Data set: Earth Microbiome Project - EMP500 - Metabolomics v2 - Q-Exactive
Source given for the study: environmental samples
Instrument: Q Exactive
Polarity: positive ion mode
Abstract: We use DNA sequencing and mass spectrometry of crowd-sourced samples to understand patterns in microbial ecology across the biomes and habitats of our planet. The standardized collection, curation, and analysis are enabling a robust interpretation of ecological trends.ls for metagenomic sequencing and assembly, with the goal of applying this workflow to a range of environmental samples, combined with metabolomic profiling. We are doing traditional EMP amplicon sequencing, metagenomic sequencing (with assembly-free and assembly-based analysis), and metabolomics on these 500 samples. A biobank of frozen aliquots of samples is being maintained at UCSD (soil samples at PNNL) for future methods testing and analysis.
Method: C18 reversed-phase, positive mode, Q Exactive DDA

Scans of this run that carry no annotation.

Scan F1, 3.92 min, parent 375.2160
- major [over 20%]: 67.0546, 69.0702, 71.0494, 79.0544, 81.0337, 81.0700, 91.0543, 93.0699, 95.0491, 95.0855, 97.0648, 105.0699, 107.0490, 107.0856, 109.0648, 113.0596, 117.0698, 119.0853, 121.0647, 123.0801, 129.0698, 131.0854, 133.0648, 133.1010, 135.0804, 143.0855, 145.1012, 147.0807, 149.0962, 157.1016, 159.0800, 161.0961, 169.1009, 187.1111, 339.1961, 357.2055

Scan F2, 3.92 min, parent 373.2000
- major [over 20%]: 79.0543, 81.0700, 91.0541, 93.0699, 95.0492, 105.0699, 107.0491, 109.0649, 117.0698, 119.0855, 131.0852, 355.1901, 373.1996
- moderate [5 to 20%]: 57.0339, 67.0546, 85.0284, 86.0967, 121.0648, 129.0700, 133.0648, 133.1009, 135.0441, 135.0802, 143.0856, 145.0649, 145.1011, 147.0804, 149.0960, 155.0857, 157.1013, 159.0802, 161.0960, 169.1010, 187.1115, 199.1118, 337.1795

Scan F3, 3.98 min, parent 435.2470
- major [over 20%]: 61.0400, 70.0655, 72.0810, 79.0543, 81.0335, 81.0700, 86.0964, 91.0541, 93.0699, 95.0490, 95.0854, 105.0698, 107.0491, 107.0855, 109.0648, 117.0695, 119.0855, 129.0698, 131.0854, 133.0647, 133.1011, 135.0806, 145.1008, 147.0805, 157.1010, 159.0804, 167.0701, 181.1002, 185.0959, 338.2112, 339.1948, 356.2207, 357.2065, 374.2318, 375.1618, 417.2400

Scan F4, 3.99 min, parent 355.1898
- major [over 20%]: 79.0544, 81.0699, 91.0543, 93.0698, 105.0699, 107.0490, 109.0647, 117.0699, 129.0692, 135.0803, 145.0646, 147.0806, 337.1794, 355.1902
- moderate [5 to 20%]: 57.0341, 71.0494, 84.0809, 85.0285, 95.0492, 119.0853, 121.0647, 131.0851, 133.0645, 141.0698, 143.0853, 149.0962, 155.0851, 157.1010, 159.0803, 161.0963, 167.0854, 169.1009, 171.1168, 173.0960, 181.1008, 319.1686

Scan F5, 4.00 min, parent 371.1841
- major [over 20%]: 353.1728, 371.1832
- moderate [5 to 20%]: 57.0339, 67.0546, 70.0655, 79.0543, 81.0700, 83.0493, 84.0810, 85.0284, 86.0963, 91.0542, 93.0699, 95.0491, 105.0698, 107.0493, 107.0854, 109.0647, 110.0714, 117.0696, 119.0855, 121.0648, 129.0696, 131.0853, 133.0648, 135.0437, 136.0751, 143.0858, 145.0650, 147.0801, 155.0851, 159.0804, 161.0958, 169.1013, 185.0964, 187.1107

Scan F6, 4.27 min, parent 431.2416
- major [over 20%]: 57.0339, 67.0545, 69.0701, 79.0543, 81.0700, 83.0492, 86.0965, 91.0542, 93.0701, 95.0493, 95.0854, 97.0648, 105.0698, 107.0490, 107.0853, 109.0647, 117.0697, 119.0854, 121.0648, 129.0547, 129.0695, 131.0853, 133.0646, 133.1012, 135.0803, 141.0698, 143.0854, 145.1013, 147.0808, 147.1168, 155.0855, 157.1009, 159.1167, 169.1011, 171.1166, 321.1846

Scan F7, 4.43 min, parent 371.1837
- major [over 20%]: 371.1827
- moderate [5 to 20%]: 67.0544, 79.0544, 81.0701, 86.0963, 91.0540, 93.0700, 95.0488, 95.0855, 105.0698, 107.0490, 107.0855, 109.0646, 117.0698, 129.0698, 131.0854, 133.0650, 133.1010, 135.0804, 143.0852, 145.1010, 147.0798, 149.0958, 157.1006, 169.1010, 173.0955, 175.0750, 195.1163, 213.1271, 353.1727
- minor [up to 5%]: 97.0647, 119.0855, 121.0646, 155.0854, 163.0742, 181.1007

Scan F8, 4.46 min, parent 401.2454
- major [over 20%]: 61.0400, 67.0546, 79.0544, 81.0700, 91.0542, 93.0699, 105.0698, 107.0491, 107.0854, 117.0699, 119.0855, 129.0699, 131.0856, 133.1010, 135.0804, 141.0700, 143.0855, 145.1012, 147.0804, 147.1167, 149.0961, 155.0852, 157.1012, 159.1169, 161.0963, 167.0852, 169.1008, 171.1164, 173.0961, 175.1116, 195.1166, 213.1275, 305.1893, 323.2003, 341.2101, 383.2222

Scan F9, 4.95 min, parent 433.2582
- major [over 20%]: 57.0340, 67.0547, 69.0701, 79.0544, 81.0700, 83.0491, 91.0541, 93.0699, 95.0854, 105.0699, 107.0854, 109.1011, 117.0698, 119.0855, 121.1010, 129.0697, 131.0854, 133.1011, 135.1167, 143.0855, 145.1012, 147.0805, 147.1165, 155.0856, 157.1010, 159.1166, 161.1326, 169.1009, 199.1482, 213.1635, 253.1949, 281.2259, 397.1945, 397.3099, 415.3197, 433.2563

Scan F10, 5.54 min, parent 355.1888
- major [over 20%]: 355.1880
- moderate [5 to 20%]: 57.0340, 67.0545, 69.0702, 79.0544, 81.0699, 91.0542, 93.0700, 95.0854, 105.0701, 107.0489, 107.0853, 109.0646, 117.0698, 119.0854, 129.0695, 131.0854, 143.0855, 145.1009, 155.0856, 157.1013, 159.1167, 171.1161, 221.1898, 319.1685, 337.1780
- minor [up to 5%]: 85.0283, 121.1015, 133.0646, 167.0854, 169.1012, 183.1167, 185.0959, 193.1009, 197.0954, 299.2005

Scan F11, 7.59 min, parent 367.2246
- major [over 20%]: 367.2241
- moderate [5 to 20%]: 69.0701, 81.0698, 93.0696, 95.0854, 121.1007, 157.1014, 158.1044, 159.1169, 160.1201, 179.1430, 264.2029, 265.2078, 331.2621, 349.2726
- minor [up to 5%]: 55.0548, 67.0546, 71.0859, 83.0853, 86.0966, 97.1015, 109.1013, 119.0848, 147.1185, 303.1446

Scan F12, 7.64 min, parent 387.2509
- major [over 20%]: 387.2497
- moderate [5 to 20%]: 67.0546, 79.0542, 81.0700, 91.0541, 95.0855, 105.0700, 107.0852, 117.0696, 119.0852, 129.0544, 131.0856, 145.1011
- minor [up to 5%]: 69.0701, 83.0856, 93.0698, 97.0496, 155.0858, 159.1174, 169.1021, 184.0739

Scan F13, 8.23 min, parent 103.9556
- major [over 20%]: 58.0656, 60.0812, 62.9294

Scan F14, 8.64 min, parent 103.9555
- major [over 20%]: 60.0812, 62.9294
- moderate [5 to 20%]: 58.0656

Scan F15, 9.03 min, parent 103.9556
- major [over 20%]: 60.0812, 62.9295
- moderate [5 to 20%]: 58.0656

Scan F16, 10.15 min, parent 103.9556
- major [over 20%]: 62.9295
- moderate [5 to 20%]: 60.0813
- minor [up to 5%]: 58.0658

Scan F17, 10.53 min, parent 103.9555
- major [over 20%]: 62.9295
- moderate [5 to 20%]: 58.0656, 60.0812

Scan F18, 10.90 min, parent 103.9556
- major [over 20%]: 62.9295

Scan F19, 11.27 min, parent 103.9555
- major [over 20%]: 62.9295
- minor [up to 5%]: 60.0812

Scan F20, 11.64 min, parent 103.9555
- major [over 20%]: 62.9294
- moderate [5 to 20%]: 60.0812

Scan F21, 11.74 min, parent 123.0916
- major [over 20%]: 123.0916
- minor [up to 5%]: 67.0547, 73.8772, 82.0652, 83.0605, 100.9332, 108.0667

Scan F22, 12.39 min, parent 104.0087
- major [over 20%]: 97.0077
- moderate [5 to 20%]: 58.0656, 60.9869, 62.9295, 78.9973, 99.0033
